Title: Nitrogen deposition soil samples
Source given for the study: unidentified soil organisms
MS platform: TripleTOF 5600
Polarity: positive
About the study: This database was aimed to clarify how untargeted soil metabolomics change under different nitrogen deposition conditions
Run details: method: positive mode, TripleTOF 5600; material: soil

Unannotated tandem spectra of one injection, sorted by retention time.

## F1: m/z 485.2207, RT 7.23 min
468.3436 <0.15>
468.3255 <0.10>
425.3198 <0.05>
383.1477 <1.00>
368.1512 <0.04>
368.1174 <0.33>
353.1088 <0.09>
351.1355 <0.04>
291.1055 <0.08>
205.0688 <0.07>
109.1058 <0.05>
107.0518 <0.07>
89.0618 <0.20>
45.0346 <0.09>

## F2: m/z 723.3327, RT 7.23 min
723.3384 <0.18>
585.2354 <0.49>
321.1151 <0.36>
293.2155 <0.23>
275.0697 <0.11>
175.1480 <0.18>
163.0762 <0.99>
161.0598 <0.51>
131.0493 <1.00>

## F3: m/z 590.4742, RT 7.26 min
590.4663 <0.19>
573.2816 <0.10>
572.4614 <0.03>
572.4349 <0.10>
373.1892 <0.03>
320.2567 <1.00>
319.2474 <0.06>
319.2257 <0.05>
318.2372 <0.09>
296.2593 <0.25>
294.2042 <0.08>
293.2076 <0.12>
279.2307 <0.04>
173.0827 <0.04>

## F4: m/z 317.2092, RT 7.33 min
317.2076 <1.00>
81.0702 <0.03>
69.0715 <0.01>

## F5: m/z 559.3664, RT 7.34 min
541.3935 <0.91>
291.1055 <1.00>
253.2191 <0.62>
235.2121 <0.30>
89.0574 <0.37>
81.0708 <0.53>

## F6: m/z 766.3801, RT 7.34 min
749.4713 <0.31>
735.2902 <0.18>
577.4957 <0.20>
469.2562 <0.43>
425.1935 <0.76>
393.1703 <0.65>
383.1547 <0.39>
351.1182 <0.35>
323.1267 <1.00>
291.0994 <0.95>
259.0956 <0.46>
199.0721 <0.22>
179.0694 <0.51>
161.0590 <0.41>

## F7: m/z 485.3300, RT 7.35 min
485.3326 <1.00>
421.3191 <0.27>
383.1442 <0.29>
365.2054 <0.06>
335.1926 <0.12>
201.1282 <0.14>
163.0792 <0.04>
147.1162 <0.12>
133.0956 <0.49>
107.0886 <0.10>
89.0581 <0.03>
45.0357 <0.02>

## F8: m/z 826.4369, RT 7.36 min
826.4336 <0.12>
587.2646 <0.10>
587.2480 <0.11>
527.2778 <0.03>
485.1985 <0.03>
484.1941 <0.03>
425.1959 <0.70>
411.1529 <0.04>
323.1277 <1.00>
321.1349 <0.03>
291.0972 <0.11>
263.1046 <0.06>
163.0757 <0.14>
131.0498 <0.13>

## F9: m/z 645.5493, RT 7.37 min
348.2918 <1.00>
347.2249 <0.20>
320.2565 <0.89>
318.2446 <0.05>
147.0816 <0.07>
137.0574 <0.08>

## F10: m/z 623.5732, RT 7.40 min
309.2982 <0.19>
308.2953 <1.00>
298.2746 <0.91>
291.2677 <0.31>
281.2510 <0.32>
280.2637 <0.65>
273.2675 <0.12>
263.2387 <0.33>
245.2322 <0.21>
214.1807 <0.13>
205.1950 <0.17>
198.1860 <0.21>
153.1344 <0.11>
95.0891 <0.16>

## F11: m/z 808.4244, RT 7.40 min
511.3572 <0.02>
425.2202 <0.08>
425.1898 <0.62>
323.1258 <1.00>
291.1110 <0.03>
291.1007 <0.10>
263.1118 <0.07>
133.0632 <0.04>

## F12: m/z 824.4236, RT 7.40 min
705.3326 <0.60>
687.3198 <0.32>
687.2812 <0.16>
585.2435 <0.90>
553.2097 <0.18>
543.2476 <0.14>
483.1833 <1.00>
441.1897 <0.44>
323.1193 <0.19>
322.1158 <0.44>
321.1128 <0.21>
199.0774 <0.23>
179.0685 <0.13>
163.0765 <0.27>

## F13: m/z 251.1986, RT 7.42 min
201.0005 <0.17>
137.0544 <1.00>
133.0992 <0.14>
121.0668 <0.13>
119.0826 <0.13>
119.0479 <0.27>
105.0675 <0.25>
89.0597 <0.12>
81.0725 <0.11>
79.0529 <0.65>
77.0372 <0.21>
45.0354 <0.16>

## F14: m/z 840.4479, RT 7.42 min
527.2659 <0.43>
425.1861 <0.31>
323.1303 <1.00>
291.1060 <0.21>
263.1037 <0.09>
161.0589 <0.04>
85.0681 <0.05>

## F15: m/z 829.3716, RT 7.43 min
829.3694 <0.90>
727.3107 <1.00>
565.2399 <0.78>
532.2853 <0.10>
439.2230 <0.12>
390.2251 <0.11>
303.1210 <0.07>
298.2813 <0.07>
163.0661 <0.04>
131.0466 <0.03>

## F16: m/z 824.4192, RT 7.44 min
705.3188 <0.48>
687.3127 <0.82>
585.2684 <0.34>
585.2414 <0.72>
553.2195 <0.38>
483.1822 <1.00>
451.1463 <0.34>
424.1836 <0.32>
321.1206 <0.31>
199.0752 <0.51>
179.0692 <0.21>
163.0744 <0.42>
161.0615 <0.22>
131.0495 <0.25>

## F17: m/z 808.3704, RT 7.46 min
511.3316 <0.23>
511.2438 <0.03>
425.1986 <0.97>
393.1768 <0.14>
393.1563 <0.07>
324.1373 <0.12>
323.1275 <1.00>
291.0994 <0.25>
263.1242 <0.11>
259.0746 <0.06>
251.1066 <0.04>
179.0707 <0.21>
161.0617 <0.10>

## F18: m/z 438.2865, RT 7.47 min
357.2087 <0.14>
325.1741 <0.31>
287.1282 <0.22>
265.1618 <0.31>
250.1369 <0.13>
239.1418 <0.21>
223.1038 <0.30>
218.1106 <0.24>
217.1613 <1.00>
185.1342 <0.20>
163.0741 <0.13>
159.0621 <0.22>
157.0974 <0.23>
139.0734 <0.26>

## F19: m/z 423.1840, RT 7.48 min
423.1900 <0.72>
391.1556 <1.00>
319.2277 <0.03>
307.1028 <0.08>
307.0943 <0.08>
289.0900 <0.10>
261.0945 <0.13>
259.0792 <0.08>
247.0757 <0.16>
219.0807 <0.04>
173.1297 <0.03>
121.1050 <0.03>
95.0865 <0.05>
93.0714 <0.04>

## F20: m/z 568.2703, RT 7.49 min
550.4802 <0.39>
550.4583 <0.20>
532.4500 <0.29>
489.2258 <0.09>
489.2112 <0.46>
369.1605 <0.72>
249.1057 <0.07>
219.1738 <0.25>
119.0528 <0.05>
105.0716 <0.72>
80.0513 <1.00>

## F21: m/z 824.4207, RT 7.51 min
824.4175 <0.32>
705.3424 <0.15>
705.3123 <0.44>
687.3114 <0.24>
585.2451 <0.28>
483.1794 <0.49>
451.1528 <0.41>
423.1758 <0.43>
391.1528 <0.14>
359.1292 <0.28>
323.1319 <0.14>
321.1134 <1.00>
289.0828 <0.17>
199.0742 <0.26>

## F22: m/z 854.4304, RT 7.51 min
735.3404 <0.07>
735.3192 <0.07>
717.3370 <0.13>
615.2622 <0.07>
557.2581 <0.04>
453.1914 <0.56>
421.1670 <0.15>
351.1234 <1.00>
336.1319 <0.04>
323.1273 <0.06>
321.1105 <0.09>
320.1080 <0.05>
319.0947 <0.24>
289.0873 <0.03>

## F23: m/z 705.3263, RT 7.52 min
585.2642 <0.07>
483.1826 <0.30>
451.1457 <0.21>
323.1293 <0.17>
321.1091 <1.00>
319.2221 <0.08>
297.1124 <0.12>
293.1132 <0.20>
292.1207 <0.09>
290.0928 <0.09>
289.0878 <0.48>
199.0739 <0.16>
161.0664 <0.07>
137.0604 <0.07>

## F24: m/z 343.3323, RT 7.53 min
281.2437 <0.93>
280.2654 <0.53>
263.2361 <0.39>
245.2215 <0.33>
181.1063 <0.50>
119.0873 <0.23>
109.1012 <0.11>
95.0850 <0.31>
91.0543 <0.20>
81.0726 <0.12>
67.0628 <0.13>
55.0535 <0.08>
46.0688 <1.00>

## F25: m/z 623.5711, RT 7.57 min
309.3061 <0.23>
308.2994 <1.00>
298.2747 <0.60>
291.2688 <0.29>
281.2356 <0.09>
280.2672 <0.50>
273.2608 <0.14>
263.2356 <0.46>
245.2251 <0.20>
193.1624 <0.10>
184.1671 <0.07>
172.1341 <0.10>
156.1384 <0.07>
155.1050 <0.10>

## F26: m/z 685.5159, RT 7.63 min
667.6182 <1.00>
401.3598 <0.71>
386.3528 <0.13>
298.2769 <0.11>
272.2560 <0.16>
131.0844 <0.04>
109.1048 <0.03>

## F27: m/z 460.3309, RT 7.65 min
460.3330 <0.10>
442.2991 <0.33>
381.2927 <1.00>
381.2675 <0.10>
339.2597 <0.11>
339.2374 <0.61>
297.1963 <0.44>
282.2754 <0.06>
255.1478 <0.41>
213.1048 <0.27>
167.0715 <0.07>
143.0998 <0.04>
113.0262 <0.06>
94.0670 <0.07>

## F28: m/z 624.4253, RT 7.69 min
346.2674 <1.00>
309.3047 <0.20>
308.2919 <0.47>
280.2342 <0.06>
252.2393 <0.03>
81.0736 <0.05>

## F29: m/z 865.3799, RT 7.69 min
763.3453 <0.05>
601.2540 <0.26>
481.1705 <0.08>
425.2000 <0.11>
335.1140 <0.03>
323.1272 <0.73>
321.1124 <0.10>
307.0902 <0.09>
291.1017 <1.00>
259.0748 <0.04>
199.0775 <0.10>
177.0596 <0.09>
161.0574 <0.17>
105.0753 <0.05>

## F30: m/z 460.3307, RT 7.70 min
460.3286 <0.33>
442.3658 <0.09>
424.3036 <0.07>
407.2960 <0.09>
381.2929 <1.00>
339.2417 <0.58>
315.2008 <0.04>
297.2153 <0.05>
297.1924 <0.47>
255.1493 <0.41>
213.1039 <0.15>
136.1142 <0.20>
131.0941 <0.04>
81.0703 <0.04>

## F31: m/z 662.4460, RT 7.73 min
662.4554 <0.19>
662.4387 <1.00>
291.2346 <0.13>
247.2077 <0.25>
209.1073 <0.11>
89.0603 <0.04>
77.0427 <0.02>
73.0315 <0.10>

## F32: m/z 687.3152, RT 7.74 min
585.2701 <0.09>
585.2465 <0.15>
571.3317 <0.11>
483.1789 <0.67>
483.1567 <0.17>
468.1576 <0.07>
451.1525 <1.00>
419.1380 <0.08>
359.1269 <0.08>
322.1176 <0.11>
321.1115 <0.15>
289.0902 <0.12>
161.0590 <0.07>
137.0603 <0.12>

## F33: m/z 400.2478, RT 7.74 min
400.2475 <1.00>
340.2334 <0.15>
312.2347 <0.53>
297.2087 <0.01>
258.1497 <0.05>
230.1526 <0.05>
208.0655 <0.18>
194.0872 <0.02>
180.0628 <0.24>
152.0682 <0.02>
148.0385 <0.11>
146.0972 <0.03>
102.1262 <0.04>
95.0862 <0.02>

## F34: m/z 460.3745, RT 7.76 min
443.3334 <0.13>
443.3015 <0.13>
442.3050 <0.13>
425.3479 <0.45>
400.2520 <0.16>
397.3298 <0.16>
381.2880 <1.00>
339.2470 <0.15>
297.1901 <0.48>
255.1476 <0.47>
213.1045 <0.09>
203.1768 <0.08>
94.0632 <0.08>
60.0843 <0.22>

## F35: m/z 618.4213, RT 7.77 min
618.4207 <1.00>
573.4012 <0.41>
572.2992 <0.09>
487.4180 <0.05>
401.2243 <0.05>
291.2339 <0.13>
235.2166 <0.06>
165.0848 <0.03>
138.0555 <0.04>
133.0883 <0.06>
121.0696 <0.04>
120.0840 <0.03>
89.0649 <0.07>
73.0306 <0.11>

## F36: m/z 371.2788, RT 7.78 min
371.2796 <1.00>
355.0716 <0.29>
335.2909 <0.48>
317.2849 <0.08>
308.2904 <0.10>
307.2906 <0.08>
299.2696 <0.15>
281.0544 <0.29>
266.9969 <0.89>
250.9663 <0.19>
122.0727 <0.10>
73.0468 <0.31>
69.0749 <0.11>
67.0562 <0.09>

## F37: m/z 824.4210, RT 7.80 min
824.4122 <0.16>
789.3710 <0.07>
705.3209 <0.14>
585.2531 <0.10>
525.2497 <0.72>
423.1797 <0.41>
339.1248 <0.25>
321.1148 <1.00>
306.0851 <0.06>
303.1078 <0.12>
289.0833 <0.08>
193.0490 <0.14>
175.0400 <0.10>
147.0442 <0.09>

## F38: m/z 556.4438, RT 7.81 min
539.4086 <0.04>
371.2289 <1.00>
371.2086 <0.31>
177.1118 <0.13>
133.0855 <0.52>
89.0616 <0.47>
45.0367 <0.08>

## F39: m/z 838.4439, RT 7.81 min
719.3793 <0.18>
719.3505 <0.54>
617.2520 <0.23>
585.2474 <0.43>
578.5313 <0.13>
483.1870 <0.77>
461.1892 <0.17>
451.1636 <0.46>
423.1828 <0.64>
359.1231 <0.15>
346.2715 <0.24>
322.1179 <0.14>
321.1128 <1.00>
307.1035 <0.16>

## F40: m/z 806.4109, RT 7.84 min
687.3018 <0.52>
687.2809 <0.29>
585.2455 <0.51>
553.2196 <0.43>
483.1787 <1.00>
477.4040 <0.21>
459.3723 <0.11>
451.1595 <0.50>
424.1876 <0.19>
337.1037 <0.53>
322.1150 <0.34>
321.1102 <0.32>
289.0855 <0.10>
161.0590 <0.19>

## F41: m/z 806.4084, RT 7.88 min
806.4121 <0.23>
687.3380 <0.26>
687.3031 <0.42>
585.2661 <0.53>
553.2344 <0.49>
553.2204 <0.35>
483.1801 <1.00>
477.3831 <0.22>
451.1544 <0.54>
337.1084 <0.75>
322.1199 <0.23>
321.1082 <0.39>
297.1151 <0.26>
161.0612 <0.36>

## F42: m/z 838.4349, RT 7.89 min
838.4253 <0.31>
785.5477 <0.15>
719.3340 <0.49>
585.2499 <0.46>
525.2436 <0.25>
483.2056 <0.15>
423.1785 <1.00>
423.1458 <0.14>
359.1309 <0.14>
321.1109 <0.40>
293.1425 <0.29>
293.1237 <0.14>
199.0751 <0.17>
193.0854 <0.16>

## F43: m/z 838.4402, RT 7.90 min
838.4500 <0.20>
838.4377 <0.23>
719.3439 <0.23>
585.2586 <0.19>
585.2444 <0.21>
455.2057 <0.20>
451.1443 <0.22>
423.1827 <1.00>
337.1137 <0.18>
321.1144 <0.44>
293.1370 <0.48>
261.1070 <0.17>
209.0825 <0.19>
199.0756 <0.20>

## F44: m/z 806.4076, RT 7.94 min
687.3487 <0.09>
687.3193 <0.50>
585.2493 <0.89>
483.1802 <1.00>
451.1621 <0.16>
423.1786 <0.26>
391.1563 <0.10>
337.1089 <0.76>
322.1195 <0.34>
321.1129 <0.60>
305.0822 <0.12>
290.0919 <0.08>
289.0874 <0.30>
199.0749 <0.08>

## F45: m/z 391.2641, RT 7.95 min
391.2645 <1.00>
249.1554 <0.12>
181.0855 <0.22>
164.0769 <0.15>
163.0758 <0.18>
149.0252 <0.43>
148.0843 <0.12>
134.0694 <0.31>
133.0647 <0.67>
121.0650 <0.13>
108.0526 <0.12>
107.0496 <0.34>
105.0692 <0.25>
91.0569 <0.11>

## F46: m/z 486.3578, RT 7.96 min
451.3589 <0.10>
441.3446 <0.03>
441.2990 <1.00>
423.2875 <0.03>
415.3627 <0.05>
341.2147 <0.12>
335.2693 <0.04>
279.2293 <0.03>
185.1278 <0.04>
167.0702 <0.21>
145.1020 <0.03>
113.0252 <0.13>

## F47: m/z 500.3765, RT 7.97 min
441.3009 <1.00>
423.2962 <0.08>
423.2628 <0.04>
385.2520 <0.02>
385.2243 <0.05>
341.2123 <0.16>
311.2629 <0.19>
228.2374 <0.18>
206.0883 <0.03>
201.1676 <0.06>
167.0706 <0.32>
121.1026 <0.03>
113.0225 <0.07>
81.0730 <0.04>

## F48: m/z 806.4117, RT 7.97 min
687.3259 <0.11>
585.2488 <0.75>
483.1829 <1.00>
468.1391 <0.10>
465.1703 <0.13>
451.1696 <0.10>
451.1487 <0.11>
423.1818 <0.57>
337.1086 <0.22>
322.1178 <0.19>
321.1157 <0.49>
307.0994 <0.26>
291.0958 <0.10>
289.0858 <0.56>

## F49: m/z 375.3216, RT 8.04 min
357.2278 <0.37>
109.1035 <0.62>
93.0706 <0.19>
67.0565 <0.64>
46.0697 <1.00>

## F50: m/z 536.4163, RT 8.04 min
501.4080 <0.10>
501.3738 <1.00>
483.3884 <0.04>
483.3681 <0.13>
427.3473 <0.29>
415.0403 <0.06>
409.3360 <0.37>
353.3065 <0.21>
335.2974 <0.09>
317.2896 <0.06>
307.3060 <0.04>
281.0511 <0.09>
125.0968 <0.05>
95.0896 <0.04>

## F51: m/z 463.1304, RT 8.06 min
429.0935 <0.07>
355.0870 <0.07>
355.0674 <0.16>
341.0169 <0.10>
297.0816 <0.09>
281.0503 <1.00>
267.0000 <0.21>
265.0211 <0.16>
225.0426 <0.06>
223.0635 <0.48>
209.0126 <0.06>
207.0323 <0.57>
149.0438 <0.10>
73.0471 <0.09>

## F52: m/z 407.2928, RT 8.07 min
407.2960 <0.88>
389.2863 <1.00>
267.1719 <0.55>
185.1298 <0.13>
165.0669 <0.25>
155.0815 <0.18>
149.0251 <0.24>
141.1312 <0.17>
123.1144 <0.32>
121.0644 <0.21>
105.0683 <0.54>
80.0494 <0.13>
71.0515 <0.83>
69.0681 <0.16>

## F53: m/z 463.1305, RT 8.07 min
429.0872 <0.06>
371.1060 <0.07>
355.0713 <0.23>
341.0155 <0.06>
297.0816 <0.23>
281.0509 <1.00>
267.0011 <0.21>
265.0222 <0.17>
248.9911 <0.06>
223.0638 <0.49>
207.0320 <0.65>
190.9983 <0.05>
149.0456 <0.09>
73.0473 <0.05>

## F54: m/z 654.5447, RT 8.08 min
654.5433 <0.80>
376.3187 <0.14>
325.1394 <0.16>
301.1224 <0.15>
275.2044 <0.20>
201.1646 <0.13>
189.0943 <0.28>
171.0862 <0.17>
163.0754 <0.19>
159.0785 <0.04>
133.0651 <0.24>
132.1028 <1.00>

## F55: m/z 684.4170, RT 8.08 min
577.2043 <0.17>
469.3134 <0.39>
413.2950 <0.73>
413.2784 <0.58>
395.2799 <1.00>
389.3047 <0.28>
385.3214 <0.14>
355.0660 <0.41>
341.0240 <0.56>
269.2457 <0.44>
251.2272 <0.40>
243.2087 <0.11>
233.2223 <0.16>
137.1370 <0.38>

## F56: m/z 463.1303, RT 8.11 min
371.1034 <0.12>
355.0677 <0.42>
297.0808 <0.10>
281.0493 <1.00>
266.9942 <0.32>
265.0099 <0.15>
223.0653 <0.92>
207.0312 <0.71>
149.0472 <0.14>
121.0922 <0.06>
95.0891 <0.05>
73.0476 <0.16>

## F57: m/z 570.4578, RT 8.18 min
570.4503 <0.94>
553.4160 <0.22>
511.4015 <0.05>
371.2270 <1.00>
327.1975 <0.10>
283.1779 <0.06>
257.2229 <0.07>
177.1109 <0.17>
163.0686 <0.04>
133.0849 <0.46>
133.0614 <0.08>
89.0599 <0.63>
60.0828 <0.04>
45.0383 <0.10>

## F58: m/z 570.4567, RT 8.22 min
570.4493 <0.65>
553.4210 <0.07>
371.2271 <1.00>
290.2677 <0.10>
283.1689 <0.04>
279.1523 <0.04>
275.2602 <0.09>
242.2569 <0.17>
221.1388 <0.14>
212.1524 <0.06>
177.1130 <0.16>
133.0858 <0.55>
89.0609 <0.45>
45.0365 <0.05>

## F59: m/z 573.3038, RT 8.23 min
538.3546 <0.17>
529.3394 <0.04>
320.2503 <0.05>
313.2996 <0.06>
313.2722 <1.00>
266.1487 <0.15>
266.1234 <0.06>
177.0577 <0.05>
109.1042 <0.04>
95.0878 <0.04>
89.0629 <0.10>
57.0723 <0.03>

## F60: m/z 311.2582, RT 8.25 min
243.2107 <0.90>
153.1223 <0.71>
135.1170 <0.56>
121.1022 <0.64>
97.1004 <0.95>
95.0859 <0.99>
93.0705 <0.56>
91.0546 <0.55>
83.0866 <0.96>
81.0715 <0.95>
79.0533 <0.51>
69.0712 <1.00>
67.0553 <0.59>
55.0559 <0.79>

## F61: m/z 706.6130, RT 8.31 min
671.5349 <0.35>
671.4234 <0.10>
427.3603 <0.77>
427.3135 <0.26>
427.2794 <0.08>
409.3477 <1.00>
409.3194 <0.42>
302.2571 <0.09>
280.2668 <0.18>
275.2871 <0.09>
269.2040 <0.15>
147.0797 <0.10>
135.0811 <0.09>
121.0650 <0.15>

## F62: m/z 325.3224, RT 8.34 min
177.1640 <0.21>
97.0621 <0.10>
95.0852 <0.36>
81.0699 <0.05>
67.0554 <0.09>
57.0745 <0.16>
55.0568 <0.08>
46.0679 <1.00>

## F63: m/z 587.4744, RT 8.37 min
569.4229 <0.19>
447.8425 <0.26>
338.1892 <0.52>
337.1939 <1.00>
287.2003 <0.27>
280.2645 <0.10>
241.0999 <0.06>
236.1489 <0.09>
198.0527 <0.06>
198.0401 <0.40>
170.0066 <0.26>
121.1009 <0.13>
95.0845 <0.04>
87.0452 <0.11>

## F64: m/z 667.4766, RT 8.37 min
388.3509 <0.31>
281.2699 <0.09>
280.2650 <1.00>
264.2263 <0.17>
263.2445 <0.17>
263.2274 <0.25>
246.2314 <0.33>
165.1605 <0.07>
93.0700 <0.20>

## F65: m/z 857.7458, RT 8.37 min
718.1098 <0.09>
578.4933 <0.52>
441.3255 <0.02>
439.3620 <0.18>
438.8615 <1.00>
299.7516 <0.03>
299.7370 <0.06>
299.2341 <0.54>

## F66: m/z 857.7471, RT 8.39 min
578.9885 <0.34>
578.4933 <0.80>
578.4645 <0.07>
577.3501 <0.09>
439.3587 <0.25>
438.8643 <0.85>
438.3453 <0.06>
299.7418 <0.18>
299.2353 <1.00>

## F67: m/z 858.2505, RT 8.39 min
718.6315 <0.09>
579.5173 <0.05>
579.5071 <0.14>
579.2675 <0.08>
578.9945 <1.00>
578.4924 <0.23>
480.3035 <0.05>
439.8791 <0.10>
439.3642 <0.64>
438.8614 <0.60>
353.2720 <0.06>
311.2589 <0.04>
299.7361 <0.50>
299.2371 <0.67>

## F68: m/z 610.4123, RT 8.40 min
355.0924 <0.19>
355.0667 <0.80>
307.1296 <0.18>
299.0643 <0.18>
280.2689 <1.00>
263.2421 <0.75>
245.2303 <0.30>
221.0834 <0.48>
147.1156 <0.31>
109.1042 <0.18>
107.0851 <0.18>
98.9872 <0.27>
97.0983 <0.20>
81.0730 <0.23>

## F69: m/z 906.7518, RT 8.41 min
906.7567 <0.06>
871.5406 <0.06>
627.5266 <0.09>
627.4901 <0.70>
581.4803 <0.05>
487.3849 <0.03>
451.3053 <0.05>
349.2485 <0.04>
348.2386 <1.00>
302.2349 <0.13>
201.1584 <0.02>

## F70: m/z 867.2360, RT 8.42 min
588.4561 <0.09>
587.9802 <0.45>
587.4560 <0.09>
570.4031 <0.09>
490.4607 <0.19>
448.3537 <0.23>
447.8474 <1.00>
339.1921 <0.14>
338.1807 <0.36>
337.1907 <0.64>
337.1609 <0.07>
336.1878 <0.18>
263.2361 <0.22>
262.2254 <0.24>

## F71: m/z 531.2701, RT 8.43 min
531.2762 <0.18>
478.3240 <0.07>
397.2042 <0.03>
263.1278 <0.16>
252.1562 <0.17>
224.1158 <0.05>
133.0673 <0.09>
119.0859 <1.00>
107.0895 <0.08>
91.0557 <0.13>

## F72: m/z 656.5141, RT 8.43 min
638.4467 <0.04>
459.3136 <0.03>
377.2648 <1.00>
377.1031 <0.03>
357.2690 <0.03>
353.2703 <0.03>
302.2475 <0.44>

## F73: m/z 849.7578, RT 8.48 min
571.0023 <0.71>
570.5032 <1.00>
570.4730 <0.08>
431.3707 <0.21>
430.9011 <0.05>
430.8754 <0.25>
405.2458 <0.06>
377.2785 <0.03>
303.2470 <0.26>
302.2468 <0.56>
291.7491 <0.22>
291.2477 <0.55>
290.2563 <0.04>
280.2690 <0.04>

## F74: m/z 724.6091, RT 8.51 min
724.6072 <0.41>
707.5179 <0.04>
445.3407 <0.04>
427.3424 <1.00>
409.3315 <0.51>
353.3261 <0.04>
353.3062 <0.10>
335.2977 <0.08>
280.2630 <0.10>
263.2351 <0.09>
245.2254 <0.03>
163.1504 <0.03>
153.1274 <0.02>

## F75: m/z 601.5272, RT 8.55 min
322.2698 <0.72>
305.2472 <1.00>
280.2740 <0.04>
280.2538 <0.05>
245.2355 <0.05>
95.0904 <0.07>

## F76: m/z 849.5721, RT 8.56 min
831.5531 <1.00>
814.6011 <0.66>
814.5850 <0.82>
796.5038 <0.16>
789.4638 <0.49>
778.5131 <0.48>
612.3555 <0.57>
431.2689 <0.24>
407.2834 <0.47>
395.2008 <0.57>
377.2806 <0.34>
302.2365 <0.65>
293.2102 <0.20>
145.1004 <0.28>

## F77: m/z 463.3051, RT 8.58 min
463.3086 <0.57>
445.3378 <0.32>
428.3582 <0.11>
428.3494 <0.26>
410.3403 <0.36>
355.2277 <0.67>
177.0547 <1.00>
165.0904 <0.15>
149.0656 <0.12>
145.0316 <0.30>
137.1353 <0.08>
123.1150 <0.04>
95.0861 <0.16>
80.0557 <0.05>

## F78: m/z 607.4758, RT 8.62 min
590.4551 <1.00>
589.4229 <0.39>
572.4185 <0.43>
427.3591 <0.07>
352.2448 <0.03>
334.2431 <0.38>
291.2653 <0.03>
277.2098 <0.09>
263.2360 <0.03>
189.1649 <0.02>
177.0549 <0.12>
135.1181 <0.04>
124.0051 <0.04>
81.0734 <0.02>

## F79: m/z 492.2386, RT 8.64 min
492.2324 <1.00>
457.3384 <0.30>
325.1372 <0.21>
277.1256 <0.14>
267.0942 <0.12>
233.0964 <0.12>
189.0906 <0.16>
163.0759 <0.90>
159.0820 <0.33>
145.0645 <0.45>
133.0654 <0.46>
121.0661 <0.21>
107.0508 <0.37>
105.0713 <0.29>

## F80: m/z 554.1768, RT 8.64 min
371.1039 <0.68>
355.0713 <1.00>
353.9608 <0.03>
341.0197 <0.10>
297.0828 <0.07>
285.0095 <0.03>
281.0510 <0.36>
267.0008 <0.50>
265.0257 <0.08>
223.0643 <0.41>
207.0336 <0.21>
73.0484 <0.11>

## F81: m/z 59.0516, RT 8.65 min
59.0510 <0.09>
44.0291 <0.04>
43.0203 <1.00>
42.8899 <0.03>
42.0140 <0.11>
41.0410 <0.08>

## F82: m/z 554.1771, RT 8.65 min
429.0913 <0.03>
371.1048 <0.62>
355.0723 <1.00>
341.0222 <0.07>
297.0869 <0.05>
281.0530 <0.45>
267.0010 <0.45>
265.0242 <0.02>
223.0648 <0.36>
207.0340 <0.22>
147.0654 <0.03>
73.0484 <0.12>

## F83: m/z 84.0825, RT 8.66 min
57.9366 <0.04>
43.0581 <0.25>
42.0374 <1.00>
41.0423 <0.26>

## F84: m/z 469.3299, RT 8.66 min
451.3272 <1.00>
163.1476 <0.09>
153.1295 <0.08>
149.1376 <0.08>
121.1020 <0.22>
107.0928 <0.21>
93.0730 <0.39>
83.0895 <0.46>
81.0693 <0.24>
69.0727 <0.06>
67.0574 <0.11>

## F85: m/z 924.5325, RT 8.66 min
924.5322 <1.00>
857.4636 <0.18>
839.4700 <0.03>
827.4682 <0.04>
827.4341 <0.03>
809.4496 <0.07>
809.4218 <0.02>
800.5707 <0.02>
800.4952 <0.27>
773.4332 <0.03>
762.4446 <0.02>
661.4733 <0.05>
517.2828 <0.02>
163.0761 <0.04>

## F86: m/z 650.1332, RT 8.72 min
523.0011 <0.10>
522.5044 <0.32>
403.8827 <0.09>
395.3717 <0.11>
395.1856 <0.35>
394.8951 <0.06>
394.8760 <0.18>
377.3450 <0.07>
267.2499 <0.06>
258.2698 <0.79>
257.2682 <1.00>
256.2659 <0.73>
102.0924 <0.04>
88.0774 <0.04>

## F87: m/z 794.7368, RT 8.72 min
777.5678 <0.05>
568.4482 <0.11>
567.4823 <0.06>
567.4404 <0.61>
539.9791 <0.51>
539.4822 <1.00>
538.9821 <0.07>
420.8559 <0.05>
412.3588 <0.14>
411.8509 <0.44>
411.3561 <0.11>
410.8495 <0.07>
257.2630 <0.06>
256.2641 <0.61>

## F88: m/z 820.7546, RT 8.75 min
785.5436 <0.14>
565.5607 <0.24>
564.5476 <0.18>
552.4926 <0.18>
539.5124 <0.15>
539.3878 <0.15>
538.5339 <0.37>
311.1662 <0.16>
284.2811 <0.28>
283.2802 <0.75>
282.2776 <1.00>
257.2676 <0.41>
256.2614 <0.52>
248.2516 <0.17>

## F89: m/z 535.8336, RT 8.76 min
519.1393 <0.12>
415.0397 <0.07>
282.2780 <1.00>
281.0680 <0.09>
281.0516 <0.21>
265.2553 <0.17>
256.2598 <0.28>
247.2444 <0.17>
191.1798 <0.12>
153.1262 <0.07>
147.0692 <0.11>
121.1061 <0.08>
95.0891 <0.12>
69.0735 <0.07>

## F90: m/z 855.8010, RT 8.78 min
575.0359 <0.51>
574.5354 <1.00>
443.4077 <0.03>
442.9019 <0.05>
434.3976 <0.27>
433.9031 <0.41>
395.3811 <0.05>
293.2767 <0.03>
293.2601 <0.12>

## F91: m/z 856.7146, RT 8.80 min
576.0474 <0.12>
575.5384 <0.62>
575.4528 <0.18>
575.0378 <0.52>
574.4900 <0.10>
434.9012 <0.13>
434.4126 <0.12>
433.8978 <0.15>
413.4022 <0.46>
395.3894 <1.00>
377.3767 <0.23>
293.2623 <0.13>
282.2797 <0.50>
247.2422 <0.11>
